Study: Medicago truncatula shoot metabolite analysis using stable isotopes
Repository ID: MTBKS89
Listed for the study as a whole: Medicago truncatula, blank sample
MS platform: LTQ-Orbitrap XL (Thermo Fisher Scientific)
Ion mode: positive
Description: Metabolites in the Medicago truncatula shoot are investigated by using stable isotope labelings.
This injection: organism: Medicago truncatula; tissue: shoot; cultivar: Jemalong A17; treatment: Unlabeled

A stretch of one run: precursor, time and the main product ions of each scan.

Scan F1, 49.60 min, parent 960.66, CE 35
313.37;44, 317.39;13,
335.28;49, 573.49;100,
574.49;5, 591.37;71,
592.46;5, 681.42;4,
682.45;6, 735.51;2

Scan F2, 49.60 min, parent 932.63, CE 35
313.27;44, 530.71;32,
555.74;42, 565.35;26,
573.54;33, 590.89;51,
591.51;29, 592.67;84,
622.37;25, 655.62;51,
681.56;100, 723.71;32,
771.69;28, 863.86;31,
868.71;44, 869.66;76,
895.76;29, 914.53;64

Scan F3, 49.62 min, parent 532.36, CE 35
375.26;7, 431.16;53,
432.19;13, 487.21;100,
488.22;24

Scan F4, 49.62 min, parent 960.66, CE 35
313.29;43, 317.43;11,
335.31;48, 573.48;100,
591.45;61, 681.46;7,
682.48;3

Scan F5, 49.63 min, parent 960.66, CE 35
313.29;50, 314.26;2,
317.35;10, 335.31;49,
336.42;3, 573.51;100,
574.59;13, 591.36;68,
592.42;7, 681.45;5,
682.45;7, 735.21;2

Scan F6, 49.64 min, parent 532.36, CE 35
375.26;4, 376.34;6,
431.42;23, 432.27;55,
487.59;32, 488.26;100

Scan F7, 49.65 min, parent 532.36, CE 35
375.23;6, 431.21;51,
432.23;14, 487.20;100,
488.24;23

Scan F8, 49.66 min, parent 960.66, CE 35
313.43;43, 317.38;9,
335.39;45, 499.54;3,
573.48;100, 591.32;69,
681.43;7, 682.49;4

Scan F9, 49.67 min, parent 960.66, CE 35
299.36;3, 313.32;54,
314.41;6, 317.39;15,
335.32;65, 336.44;7,
499.59;3, 573.51;100,
574.62;25, 591.38;81,
592.41;18, 681.40;5,
682.50;9, 683.70;3,
735.29;2

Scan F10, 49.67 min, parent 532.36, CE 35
375.38;5, 376.23;6,
431.31;20, 432.26;56,
487.59;35, 488.23;100

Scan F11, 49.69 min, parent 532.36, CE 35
375.24;7, 431.22;52,
432.22;14, 487.21;100,
488.23;26

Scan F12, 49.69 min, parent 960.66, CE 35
313.41;49, 317.35;12,
335.34;46, 499.61;3,
517.55;3, 573.58;100,
591.34;67, 681.46;13,
682.52;5

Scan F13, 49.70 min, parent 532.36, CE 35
375.24;4, 376.21;5,
431.32;19, 432.33;50,
487.41;18, 488.28;100

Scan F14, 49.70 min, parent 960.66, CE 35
313.30;57, 314.33;4,
317.35;16, 335.30;51,
336.41;5, 573.48;100,
574.55;17, 591.33;84,
592.49;9, 681.55;5,
682.43;7, 735.36;2

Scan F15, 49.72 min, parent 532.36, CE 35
375.26;7, 431.22;58,
432.22;13, 487.20;100,
488.20;28

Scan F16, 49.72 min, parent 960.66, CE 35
313.43;51, 317.41;12,
335.32;47, 499.53;3,
517.43;3, 573.49;100,
591.37;75, 681.39;8,
682.51;5

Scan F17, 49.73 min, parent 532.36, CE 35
375.28;2, 376.23;5,
431.17;16, 432.31;50,
487.44;18, 488.26;100

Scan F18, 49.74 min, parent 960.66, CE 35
313.31;55, 314.48;4,
317.44;14, 335.32;53,
336.42;3, 499.39;2,
573.48;100, 574.58;14,
591.39;81, 592.47;8,
681.52;6, 682.50;10,
735.45;2

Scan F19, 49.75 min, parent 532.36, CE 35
375.33;7, 431.19;51,
432.19;16, 487.20;100,
488.26;26

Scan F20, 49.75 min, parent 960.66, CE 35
313.43;50, 317.37;12,
335.31;48, 517.49;2,
573.58;100, 591.40;72,
681.41;10, 682.48;8

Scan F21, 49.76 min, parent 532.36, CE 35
375.26;3, 376.24;5,
431.17;15, 432.18;52,
487.34;16, 488.20;100

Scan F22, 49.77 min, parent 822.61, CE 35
333.40;3, 335.35;14,
337.30;13, 339.44;2,
505.58;2, 523.61;4,
541.47;2, 597.50;30,
615.59;100

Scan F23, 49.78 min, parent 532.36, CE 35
375.23;7, 431.21;53,
432.20;13, 487.18;100,
488.29;26

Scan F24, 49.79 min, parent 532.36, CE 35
375.31;5, 376.31;6,
431.37;18, 432.22;43,
487.33;16, 488.20;100

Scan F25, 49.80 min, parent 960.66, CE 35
313.35;47, 317.37;12,
335.28;44, 499.60;2,
573.58;100, 591.36;72,
681.48;18, 682.53;7,
798.21;3

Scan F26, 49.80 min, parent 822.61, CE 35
335.31;13, 337.40;13,
523.61;5, 541.50;2,
597.55;25, 615.51;100

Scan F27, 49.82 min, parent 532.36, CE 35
375.28;9, 376.25;2,
431.22;55, 432.24;15,
487.21;100, 488.24;24

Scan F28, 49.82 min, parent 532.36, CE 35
375.23;3, 376.34;6,
431.22;18, 432.28;50,
487.45;17, 488.24;100

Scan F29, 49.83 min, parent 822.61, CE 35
261.26;2, 333.43;2,
335.29;13, 337.34;18,
339.48;3, 505.46;2,
523.55;5, 597.49;26,
615.52;100

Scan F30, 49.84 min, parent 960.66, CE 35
313.44;40, 317.43;12,
335.30;53, 499.60;3,
573.59;100, 590.87;9,
591.50;65, 681.42;18,
682.40;7, 798.50;2

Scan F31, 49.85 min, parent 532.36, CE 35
375.24;7, 431.23;52,
432.26;12, 487.20;100,
488.22;21

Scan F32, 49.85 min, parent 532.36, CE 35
376.25;5, 431.25;13,
432.27;41, 488.06;100

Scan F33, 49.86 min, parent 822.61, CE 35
335.41;11, 337.42;14,
503.57;2, 505.52;3,
523.54;5, 541.62;2,
597.54;29, 615.52;100

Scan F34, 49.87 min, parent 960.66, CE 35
299.41;3, 313.30;53,
317.32;14, 335.31;45,
573.51;100, 590.89;10,
591.49;68, 681.50;20,
682.58;7, 798.15;2

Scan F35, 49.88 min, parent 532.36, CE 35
375.21;7, 431.22;49,
432.22;14, 487.23;100,
488.22;23

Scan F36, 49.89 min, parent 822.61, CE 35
335.38;12, 337.32;14,
339.43;2, 505.57;3,
523.49;4, 541.59;2,
597.60;27, 615.52;100

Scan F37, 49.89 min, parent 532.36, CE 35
375.36;3, 376.36;5,
431.35;16, 432.22;40,
488.09;100

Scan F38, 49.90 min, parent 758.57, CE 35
281.16;2, 415.24;2,
502.72;6, 532.65;3,
599.75;19, 600.59;100,
601.56;30, 694.45;3,
695.46;3, 712.35;4,
740.51;4

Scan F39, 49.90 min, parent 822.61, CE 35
335.33;12, 336.41;2,
337.34;14, 339.39;3,
505.54;3, 523.49;3,
531.34;2, 541.56;2,
597.55;26, 598.60;7,
615.58;100, 616.64;23

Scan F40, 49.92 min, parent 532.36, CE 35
375.32;7, 431.19;51,
432.22;14, 487.19;100,
488.20;23

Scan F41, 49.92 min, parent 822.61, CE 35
335.34;12, 337.39;15,
339.32;3, 505.41;3,
523.49;5, 597.55;28,
615.53;100

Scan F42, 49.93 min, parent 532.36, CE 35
375.22;2, 376.19;5,
431.33;17, 432.21;40,
488.10;100

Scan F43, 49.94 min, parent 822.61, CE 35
261.34;2, 335.32;13,
337.31;14, 339.41;2,
491.46;2, 505.61;3,
523.51;3, 597.58;27,
598.59;3, 615.52;100,
616.63;13

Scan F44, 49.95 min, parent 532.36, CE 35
375.21;6, 431.22;51,
432.25;13, 487.24;100,
488.28;25

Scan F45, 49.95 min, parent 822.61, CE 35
317.36;2, 335.33;13,
337.38;14, 339.36;2,
505.48;3, 523.58;4,
541.58;3, 597.54;30,
615.56;100

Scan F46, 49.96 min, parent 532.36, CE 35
375.25;3, 376.31;6,
431.33;16, 432.21;47,
487.43;15, 488.25;100

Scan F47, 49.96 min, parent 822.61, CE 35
335.31;11, 336.53;3,
337.36;12, 339.37;3,
523.57;4, 597.52;25,
598.59;10, 615.50;100,
616.53;37

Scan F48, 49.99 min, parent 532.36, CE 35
375.20;7, 376.32;2,
431.21;55, 432.21;15,
487.19;100, 488.18;24

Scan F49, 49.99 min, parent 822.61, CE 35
335.36;11, 337.44;12,
523.46;4, 541.57;2,
597.53;27, 615.59;100

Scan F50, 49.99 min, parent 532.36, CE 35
375.29;4, 376.22;6,
431.29;21, 432.25;58,
487.68;41, 488.30;100

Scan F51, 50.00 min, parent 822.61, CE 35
261.28;2, 335.35;16,
336.56;4, 337.36;14,
338.35;4, 503.59;2,
505.34;3, 523.48;4,
531.50;2, 541.56;3,
597.54;25, 598.59;15,
615.52;100, 616.66;48

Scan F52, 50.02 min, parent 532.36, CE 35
375.25;7, 431.19;60,
432.21;12, 487.17;100,
488.25;27

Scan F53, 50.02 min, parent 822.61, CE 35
335.38;10, 337.37;13,
339.47;2, 505.55;3,
523.54;4, 541.55;2,
597.60;29, 615.56;100

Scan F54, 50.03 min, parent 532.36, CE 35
375.25;3, 376.32;6,
431.24;16, 432.20;53,
487.42;15, 488.26;100

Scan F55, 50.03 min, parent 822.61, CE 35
317.17;2, 333.39;2,
335.27;13, 337.36;15,
339.45;3, 505.59;2,
523.49;3, 541.60;2,
545.51;2, 597.57;27,
598.64;5, 615.52;100,
616.59;22

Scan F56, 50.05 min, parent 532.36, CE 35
375.28;7, 431.18;49,
432.29;13, 487.19;100,
488.28;26

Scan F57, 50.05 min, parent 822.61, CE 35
317.43;2, 335.38;12,
337.31;14, 339.35;3,
505.47;3, 523.53;3,
597.46;29, 615.54;100

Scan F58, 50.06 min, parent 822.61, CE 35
335.29;14, 336.54;3,
337.43;15, 338.42;3,
339.35;2, 505.48;3,
523.56;3, 541.64;2,
597.55;25, 598.56;9,
615.49;100, 616.52;32

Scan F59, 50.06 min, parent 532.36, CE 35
375.25;3, 376.26;5,
431.24;13, 432.22;44,
488.14;100

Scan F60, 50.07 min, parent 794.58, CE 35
243.23;10, 325.24;9,
337.54;16, 463.56;7,
503.43;10, 514.12;8,
537.44;9, 577.46;100,
597.62;17, 612.80;12,
615.52;28, 620.69;11,
622.09;11, 639.21;9,
653.45;7, 735.10;11,
749.79;9, 776.74;12

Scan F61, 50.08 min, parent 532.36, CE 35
375.27;7, 376.29;3,
431.22;51, 432.29;14,
487.21;100, 488.26;23

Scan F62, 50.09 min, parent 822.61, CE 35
335.34;11, 337.38;13,
339.37;2, 505.54;2,
523.60;4, 597.55;28,
615.54;100

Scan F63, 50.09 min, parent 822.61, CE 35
335.40;11, 337.30;13,
339.46;2, 505.58;2,
523.50;4, 597.52;26,
598.60;3, 615.50;100,
616.58;10

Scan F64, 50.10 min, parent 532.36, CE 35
375.30;3, 376.28;7,
431.34;20, 432.20;49,
487.44;20, 488.24;100

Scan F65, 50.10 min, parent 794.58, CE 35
439.69;9, 469.38;9,
539.71;11, 577.64;100,
600.69;17, 605.45;11,
611.47;13, 615.70;16,
673.45;9, 696.52;21,
702.91;18, 726.79;11,
731.64;11, 734.36;9,
735.54;27, 748.55;18,
758.05;19, 758.82;11

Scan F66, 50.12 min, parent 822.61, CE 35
333.35;2, 335.42;12,
336.62;2, 337.39;13,
339.42;3, 505.51;3,
523.54;4, 545.51;2,
597.59;28, 598.60;5,
615.53;100, 616.52;17

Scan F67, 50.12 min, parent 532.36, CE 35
375.33;7, 431.25;56,
487.25;100

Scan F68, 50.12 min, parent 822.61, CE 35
335.33;11, 337.33;14,
339.24;3, 505.45;2,
523.56;3, 597.48;25,
615.52;100, 616.55;3

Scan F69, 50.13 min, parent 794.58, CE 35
425.38;13, 469.18;33,
519.54;11, 523.62;18,
541.78;14, 577.43;100,
595.48;18, 611.54;37,
615.48;13, 623.29;11,
633.34;14, 653.57;23,
720.04;15, 731.50;26,
735.55;21, 749.14;13,
749.78;38, 777.10;14

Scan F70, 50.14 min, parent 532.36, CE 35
375.27;3, 376.29;5,
431.33;16, 432.25;39,
488.08;100

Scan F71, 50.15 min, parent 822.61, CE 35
333.41;3, 335.29;14,
336.72;3, 337.40;12,
338.49;2, 339.46;3,
505.59;2, 523.57;3,
541.49;2, 597.49;26,
598.60;7, 615.56;100,
616.54;17

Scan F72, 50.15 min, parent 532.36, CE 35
375.26;8, 431.15;55,
487.24;100

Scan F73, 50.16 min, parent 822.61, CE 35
317.21;4, 335.32;12,
336.36;5, 337.36;13,
338.41;3, 339.43;2,
505.51;3, 523.49;4,
597.55;27, 598.53;11,
615.51;100, 616.60;43

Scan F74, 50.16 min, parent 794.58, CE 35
287.45;11, 361.06;8,
405.55;8, 575.95;12,
577.57;100, 611.56;18,
615.54;14, 640.41;7,
666.84;8, 682.89;9,
687.50;7, 703.00;11,
731.23;18, 733.74;9,
735.62;40, 748.45;25,
749.55;19, 776.61;11
